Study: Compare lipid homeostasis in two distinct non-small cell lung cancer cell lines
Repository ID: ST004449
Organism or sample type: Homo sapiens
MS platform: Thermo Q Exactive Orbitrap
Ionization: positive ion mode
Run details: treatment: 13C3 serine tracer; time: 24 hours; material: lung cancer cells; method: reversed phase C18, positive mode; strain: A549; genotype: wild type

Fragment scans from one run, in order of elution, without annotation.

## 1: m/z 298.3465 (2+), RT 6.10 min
73.0466 (2)
91.0574 (2)
226.0427 (1)
266.0182 (2)
267.9996 (3)
282.0511 (11)
283.0293 (1)
284.0305 (17)
298.3463 (50)
300.0616 (100)

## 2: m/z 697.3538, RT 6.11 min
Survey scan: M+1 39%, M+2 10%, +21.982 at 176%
133.9457 (3)
322.8971 (4)
371.1620 (100)
485.0179 (4)
516.1989 (3)
535.6741 (3)

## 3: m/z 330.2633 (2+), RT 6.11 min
51.3411 (1)
52.8751 (1)
53.7661 (1)
60.3195 (1)
70.0648 (2)
71.0854 (1)
75.1887 (1)
85.7874 (1)
87.0439 (20)
88.0756 (10)
98.9836 (3)
104.3909 (1)
126.3937 (1)
130.0861 (11)
148.0965 (14)
202.2789 (1)
227.1999 (12)
270.2421 (100)
330.2621 (3)

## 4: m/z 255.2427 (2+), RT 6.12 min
53.6090 (1)
55.8294 (2)
57.0700 (15)
68.9473 (1)
69.0701 (3)
71.0856 (2)
74.0963 (5)
81.0696 (2)
83.0852 (4)
87.7613 (1)
89.1570 (1)
95.0852 (2)
98.9840 (4)
100.0756 (2)
104.9921 (3)
111.0439 (2)
121.1004 (2)
130.1588 (100)
134.5686 (2)
136.2477 (1)
156.1383 (11)
255.2433 (28)

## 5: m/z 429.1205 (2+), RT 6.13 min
52.0115 (2)
55.0451 (2)
63.8007 (2)
74.9995 (6)
80.9477 (10)
90.6950 (3)
97.1362 (3)
98.9840 (44)
108.6865 (3)
152.7350 (3)
175.4426 (3)
208.9526 (5)
224.7880 (3)
231.9490 (3)
235.3414 (3)
340.5978 (3)
371.1148 (5)
371.1620 (100)

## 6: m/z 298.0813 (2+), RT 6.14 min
73.0469 (2)
91.0570 (2)
226.0433 (2)
266.0202 (2)
267.9985 (3)
282.0517 (9)
283.0297 (2)
284.0304 (18)
300.0617 (100)

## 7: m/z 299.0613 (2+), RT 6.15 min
73.0469 (2)
81.5152 (1)
85.1012 (1)
91.0573 (2)
103.3236 (1)
146.5995 (1)
174.5061 (1)
227.0402 (2)
267.0178 (2)
268.9969 (2)
283.0479 (9)
285.0280 (19)
295.6328 (1)
299.0622 (5)
301.0586 (100)

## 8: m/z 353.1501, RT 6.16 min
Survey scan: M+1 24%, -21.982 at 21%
53.9196 (8)
121.1452 (11)
121.1544 (12)
144.8269 (10)
229.0099 (13)
271.2456 (59)
353.1518 (100)

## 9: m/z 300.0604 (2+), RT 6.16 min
53.5961 (4)
53.8612 (3)
54.7011 (5)
55.9746 (4)
56.0053 (4)
56.5677 (4)
58.0651 (5)
60.8561 (5)
66.6206 (5)
86.9767 (5)
103.4074 (5)
104.0703 (6)
111.0443 (5)
118.0484 (4)
121.1892 (6)
129.6115 (5)
261.4606 (5)
284.0483 (11)
286.0276 (16)
302.0588 (100)

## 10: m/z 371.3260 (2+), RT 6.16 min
57.0700 (1)
71.0855 (1)
95.0850 (1)
268.2629 (100)

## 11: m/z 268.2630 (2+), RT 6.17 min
51.4816 (2)
57.0701 (3)
61.2040 (2)
68.0962 (2)
85.1009 (4)
89.0325 (3)
98.9840 (60)
99.9897 (3)
117.1847 (2)
123.3995 (3)
251.4036 (3)
268.2628 (100)
272.0231 (3)

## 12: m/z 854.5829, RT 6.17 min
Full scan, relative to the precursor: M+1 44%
89.0595 (100)
133.0858 (64)
184.1252 (54)
263.0680 (54)
340.2624 (56)
508.8242 (68)
598.6108 (67)
617.2184 (88)
696.5450 (78)

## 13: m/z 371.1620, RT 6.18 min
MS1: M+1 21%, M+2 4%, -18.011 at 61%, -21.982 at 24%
73.0466 (2)
91.0571 (5)
211.2051 (1)
268.2629 (100)
285.0087 (3)
355.0702 (1)
371.1619 (33)

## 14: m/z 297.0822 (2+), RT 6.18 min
73.0468 (2)
91.0573 (3)
225.0421 (2)
265.0192 (2)
266.9984 (4)
281.0502 (10)
283.0298 (20)
299.0610 (100)

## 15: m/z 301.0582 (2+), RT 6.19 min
69.9705 (16)
74.9340 (15)
80.3173 (15)
90.0522 (17)
90.4619 (18)
110.2798 (19)
117.3110 (17)
133.8997 (17)
145.6835 (19)
193.9451 (19)
287.0297 (21)
303.0567 (100)

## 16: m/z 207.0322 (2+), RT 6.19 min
57.0700 (1)
60.0557 (1)
91.0541 (7)
129.0695 (2)
149.0232 (2)
150.0263 (9)
151.0280 (17)
189.1627 (1)
207.0326 (2)
209.0116 (3)
225.0425 (100)
227.0217 (17)

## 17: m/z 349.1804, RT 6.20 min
57.0702 (58)
59.9661 (34)
76.9510 (32)
85.1009 (69)
88.9082 (35)
91.9921 (47)
103.0099 (32)
113.9151 (35)
149.0231 (100)
302.9015 (35)

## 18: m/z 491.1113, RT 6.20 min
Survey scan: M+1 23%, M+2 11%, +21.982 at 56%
62.0236 (5)
83.9793 (5)
164.9203 (81)
371.1615 (100)

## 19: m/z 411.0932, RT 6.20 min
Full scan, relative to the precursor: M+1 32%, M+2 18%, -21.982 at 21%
57.0702 (9)
62.0749 (6)
62.9818 (23)
67.0544 (6)
71.0489 (7)
134.9616 (7)
265.1063 (6)
272.8866 (7)
305.0842 (7)
411.0927 (100)

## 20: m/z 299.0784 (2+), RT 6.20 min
73.0467 (2)
91.0572 (2)
97.1012 (1)
227.0401 (2)
267.0166 (2)
268.9947 (4)
283.0484 (9)
285.0276 (17)
301.0587 (100)

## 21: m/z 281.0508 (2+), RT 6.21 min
73.0467 (2)
91.0572 (2)
265.0187 (2)
266.9985 (5)
281.0500 (9)
283.0297 (23)
299.0609 (100)

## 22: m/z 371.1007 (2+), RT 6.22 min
73.0467 (8)
91.0572 (13)
211.2057 (1)
268.2628 (100)
268.9784 (1)
285.0087 (13)
299.0620 (1)
355.0682 (4)

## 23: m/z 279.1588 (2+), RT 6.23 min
57.0700 (5)
149.0231 (100)
163.0387 (3)

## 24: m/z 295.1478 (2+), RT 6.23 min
89.0263 (1)
91.0541 (17)
98.1762 (1)
105.3012 (1)
109.7465 (1)
117.0695 (2)
135.1161 (1)
167.0856 (2)
179.0849 (1)
191.0856 (6)
191.1001 (1)
202.0767 (3)
203.0850 (2)
204.0932 (2)
215.0870 (1)
217.1009 (100)
272.6908 (1)
280.1247 (1)
295.1469 (14)

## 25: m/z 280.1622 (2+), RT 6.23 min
53.9010 (3)
57.0700 (8)
60.2902 (4)
87.6452 (4)
121.1880 (4)
127.3451 (4)
149.0231 (100)
150.0264 (87)
154.2139 (5)
164.0419 (4)
167.3616 (4)
172.9371 (4)
214.8397 (4)
221.0146 (5)
271.5892 (5)
302.2523 (4)

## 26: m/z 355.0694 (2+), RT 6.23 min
53.7740 (10)
56.5006 (10)
61.0177 (11)
73.0465 (73)
91.0573 (95)
92.6357 (14)
109.1006 (14)
267.6389 (14)
285.0085 (100)
303.0181 (15)
355.0676 (32)

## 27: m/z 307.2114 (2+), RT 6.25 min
53.8202 (5)
62.6809 (5)
71.7025 (5)
103.4315 (5)
148.1255 (6)
157.5953 (6)
164.9202 (100)
171.0138 (22)
218.6552 (6)
219.0251 (8)
234.7431 (6)
239.1136 (11)
240.3298 (6)
271.2709 (7)
300.0747 (7)

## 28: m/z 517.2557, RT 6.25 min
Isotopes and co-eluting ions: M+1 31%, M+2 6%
56.6495 (9)
61.1186 (10)
77.5387 (10)
78.3828 (10)
168.3552 (13)
215.2006 (13)
219.6038 (12)
267.5599 (13)
517.2531 (100)

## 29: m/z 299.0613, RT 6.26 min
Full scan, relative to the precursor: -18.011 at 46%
73.0467 (11)
75.0434 (5)
91.0573 (13)
119.0737 (6)
227.0396 (8)
240.9058 (8)
267.0177 (7)
268.2628 (10)
268.9957 (18)
283.0487 (56)
285.0272 (100)
299.0620 (36)

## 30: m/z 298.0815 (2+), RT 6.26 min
69.0696 (1)
73.0467 (2)
91.0570 (3)
226.0429 (2)
267.9998 (2)
282.0504 (11)
283.0305 (1)
284.0302 (19)
300.0615 (100)

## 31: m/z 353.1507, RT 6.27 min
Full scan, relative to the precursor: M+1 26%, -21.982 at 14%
62.4327 (4)
77.5280 (5)
85.6730 (5)
88.0427 (5)
95.3191 (4)
97.8274 (5)
212.3655 (7)
235.6392 (5)
353.1509 (100)

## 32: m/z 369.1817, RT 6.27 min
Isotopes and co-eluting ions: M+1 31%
54.0269 (15)
120.8372 (18)
324.3278 (23)
369.1832 (100)

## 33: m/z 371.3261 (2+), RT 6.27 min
54.1880 (1)
54.2173 (2)
57.0701 (2)
61.7356 (2)
67.1244 (2)
73.0468 (11)
79.9690 (2)
91.0573 (16)
103.2259 (2)
109.3995 (2)
121.7314 (2)
162.2807 (2)
175.6351 (2)
184.4436 (2)
195.2357 (2)
220.4894 (2)
237.1111 (2)
268.2628 (100)
285.0096 (18)

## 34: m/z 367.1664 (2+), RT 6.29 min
144.1892 (9)
164.9201 (13)
174.5742 (9)
185.0409 (14)
187.0466 (10)
198.9894 (14)
200.9702 (19)
203.0519 (34)
204.0556 (15)
205.0571 (26)
214.9855 (100)
215.2672 (9)
216.9649 (29)
218.9808 (9)
224.6854 (9)
230.9805 (39)
232.9957 (28)
234.9750 (23)
248.0311 (10)
248.9907 (29)
286.8643 (9)
367.1614 (59)

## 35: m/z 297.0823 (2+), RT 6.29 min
73.0466 (2)
91.0573 (3)
225.0423 (3)
265.0189 (2)
266.9984 (4)
281.0501 (9)
283.0298 (20)
299.0609 (100)

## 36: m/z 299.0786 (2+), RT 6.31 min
62.9819 (1)
73.0468 (2)
91.0571 (2)
91.9979 (1)
144.1855 (1)
164.9200 (2)
214.5867 (1)
267.0168 (2)
268.9958 (3)
283.0485 (8)
285.0278 (22)
301.0587 (100)
314.5937 (1)

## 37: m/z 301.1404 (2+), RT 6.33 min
50.9363 (13)
52.7140 (14)
56.9548 (13)
121.6618 (18)
144.0038 (17)
257.9441 (16)
277.6507 (18)
287.0250 (21)
297.1663 (18)
301.1389 (100)
303.0565 (75)

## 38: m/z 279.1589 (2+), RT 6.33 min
50.7833 (2)
56.4846 (2)
56.8278 (2)
57.0700 (7)
76.8179 (2)
77.5674 (2)
84.6362 (2)
85.1883 (2)
85.7200 (3)
107.0852 (2)
116.6308 (2)
149.0231 (100)
163.0381 (4)
198.0258 (2)
205.0847 (2)
223.0750 (8)
243.6700 (3)

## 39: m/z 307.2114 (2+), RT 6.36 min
93.8365 (5)
155.0183 (10)
162.2867 (6)
164.9203 (100)
171.0130 (17)
177.0277 (6)
197.1269 (7)
239.1129 (11)
268.0582 (6)

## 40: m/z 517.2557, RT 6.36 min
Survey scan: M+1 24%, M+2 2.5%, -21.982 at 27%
263.1530 (11)
300.1195 (11)
398.2294 (10)
404.4730 (11)
517.2543 (100)

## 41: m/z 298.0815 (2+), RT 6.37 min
73.0467 (1)
91.0571 (3)
226.0425 (2)
266.0193 (1)
267.9988 (3)
280.2620 (2)
282.0510 (8)
284.0300 (18)
300.0613 (100)

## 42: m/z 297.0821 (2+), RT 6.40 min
73.0466 (3)
91.0572 (3)
225.0422 (3)
265.0185 (2)
266.9982 (3)
281.0500 (9)
283.0297 (19)
299.0609 (100)

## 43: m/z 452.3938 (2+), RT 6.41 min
52.5629 (4)
57.0700 (17)
58.3606 (5)
71.0853 (16)
81.0695 (13)
83.0854 (14)
85.1013 (14)
87.9676 (5)
89.0594 (60)
97.1006 (7)
106.6775 (6)
111.4294 (6)
121.1013 (7)
133.0858 (26)
135.1165 (10)
156.8138 (5)
158.5374 (7)
231.3471 (6)
311.2572 (100)

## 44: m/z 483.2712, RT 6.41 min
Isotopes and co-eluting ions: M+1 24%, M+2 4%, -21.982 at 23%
92.9027 (10)
96.0469 (9)
100.0343 (12)
164.9200 (11)
280.1030 (11)
428.9444 (12)
441.8922 (14)
483.2714 (100)

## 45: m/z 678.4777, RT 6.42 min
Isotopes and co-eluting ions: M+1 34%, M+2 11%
71.0854 (27)
89.0595 (100)
133.0858 (43)
184.0738 (88)
247.2052 (32)
251.2347 (25)
273.2926 (31)
505.2782 (30)
662.1304 (33)
673.9980 (38)

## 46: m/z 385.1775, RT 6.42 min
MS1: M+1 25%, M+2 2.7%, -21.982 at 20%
53.9154 (2)
68.0248 (2)
214.9123 (3)
385.1777 (100)

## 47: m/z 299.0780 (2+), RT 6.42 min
71.0861 (1)
73.0469 (1)
91.0571 (2)
109.1012 (1)
110.1562 (1)
121.1303 (1)
227.0403 (1)
267.0150 (2)
268.9955 (3)
272.6303 (1)
282.1436 (2)
283.0471 (10)
285.0276 (19)
301.0585 (100)

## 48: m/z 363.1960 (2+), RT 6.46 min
55.1984 (10)
57.0700 (95)
62.3159 (10)
63.4599 (10)
75.7447 (12)
76.1986 (10)
84.5413 (11)
92.1397 (12)
105.3115 (11)
109.5286 (13)
149.0232 (100)
217.1640 (12)
248.2766 (13)
323.0022 (14)
379.6835 (14)

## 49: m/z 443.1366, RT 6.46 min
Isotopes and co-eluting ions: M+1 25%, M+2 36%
59.0372 (3)
80.9476 (9)
103.8569 (3)
385.1775 (100)

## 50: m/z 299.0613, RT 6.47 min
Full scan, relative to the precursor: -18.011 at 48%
73.0468 (8)
91.0570 (9)
133.1235 (5)
227.0400 (7)
267.0152 (7)
268.9965 (15)
282.1418 (7)
283.0482 (50)
285.0273 (100)
299.0603 (23)

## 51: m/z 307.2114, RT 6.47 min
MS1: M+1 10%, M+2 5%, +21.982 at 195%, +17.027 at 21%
91.0632 (10)
153.0034 (21)
164.9203 (100)
171.0136 (51)
239.1124 (13)
272.7290 (14)

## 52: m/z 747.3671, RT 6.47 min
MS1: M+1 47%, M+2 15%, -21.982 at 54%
74.9538 (6)
77.8927 (6)
360.3065 (7)
385.1771 (100)

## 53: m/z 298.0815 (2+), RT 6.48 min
73.0467 (3)
83.0851 (1)
91.0573 (2)
226.0433 (2)
267.9997 (3)
282.0510 (9)
283.0281 (1)
284.0301 (19)
300.0615 (100)

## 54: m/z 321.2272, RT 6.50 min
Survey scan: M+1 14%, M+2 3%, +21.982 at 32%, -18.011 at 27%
89.0597 (49)
98.9839 (100)
202.2081 (55)

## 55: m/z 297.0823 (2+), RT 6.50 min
73.0467 (3)
91.0571 (3)
225.0423 (2)
265.0194 (2)
266.9984 (3)
281.0501 (10)
283.0298 (19)
299.0609 (100)

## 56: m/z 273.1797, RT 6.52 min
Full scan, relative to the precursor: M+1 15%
52.5772 (12)
88.8176 (16)
163.1098 (14)
200.3391 (15)
273.1805 (100)

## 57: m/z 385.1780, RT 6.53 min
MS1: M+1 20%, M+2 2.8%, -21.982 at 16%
50.1665 (1)
50.5532 (1)
53.8722 (1)
57.0702 (1)
57.3316 (1)
60.6429 (1)
65.5374 (1)
79.0110 (1)
160.4559 (2)
385.1772 (100)

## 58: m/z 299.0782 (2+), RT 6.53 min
57.0699 (1)
69.0696 (1)
73.0468 (2)
74.0332 (1)
81.0702 (1)
91.0570 (1)
105.3084 (1)
110.3704 (1)
122.7543 (1)
164.9208 (1)
217.0827 (1)
225.8408 (1)
267.0175 (2)
268.9959 (3)
282.1432 (2)
283.0486 (11)
285.0274 (17)
301.0586 (100)

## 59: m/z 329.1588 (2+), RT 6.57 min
57.0699 (7)
61.0284 (6)
67.9703 (2)
98.9840 (29)
109.3394 (2)
111.0074 (3)
123.0412 (2)
129.0180 (100)
139.0024 (23)
157.0129 (30)
164.9207 (3)
183.0632 (2)
185.0805 (18)
187.1117 (35)
191.6104 (2)
197.0785 (3)
213.1269 (2)
227.1424 (3)
255.1206 (3)
268.2626 (29)
269.1901 (4)
329.1580 (3)

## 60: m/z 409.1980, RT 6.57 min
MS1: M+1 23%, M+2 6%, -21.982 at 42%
53.9844 (4)
110.9288 (5)
234.9065 (5)
268.1910 (5)
409.1974 (100)

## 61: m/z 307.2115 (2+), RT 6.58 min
50.3625 (4)
50.7762 (5)
55.0655 (5)
56.7479 (4)
61.0053 (5)
77.4963 (5)
81.0701 (6)
90.6583 (5)
93.8868 (6)
96.7980 (6)
103.3641 (5)
141.3023 (5)
149.8607 (6)
164.9202 (100)
171.0127 (26)
171.5641 (5)
195.5689 (6)
205.9963 (5)
239.1124 (11)
243.7325 (6)
244.6512 (5)
267.5558 (6)

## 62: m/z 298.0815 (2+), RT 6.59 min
73.0467 (2)
83.0852 (1)
91.0534 (1)
225.0423 (1)
226.0427 (2)
266.0208 (1)
267.9980 (3)
282.0511 (9)
283.0298 (2)
284.0305 (18)
300.0615 (100)

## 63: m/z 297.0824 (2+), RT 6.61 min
73.0468 (3)
91.0541 (4)
91.0580 (1)
193.1002 (1)
205.1012 (2)
225.0423 (2)
265.0187 (2)
266.9985 (4)
281.0502 (9)
283.0299 (20)
299.0610 (100)
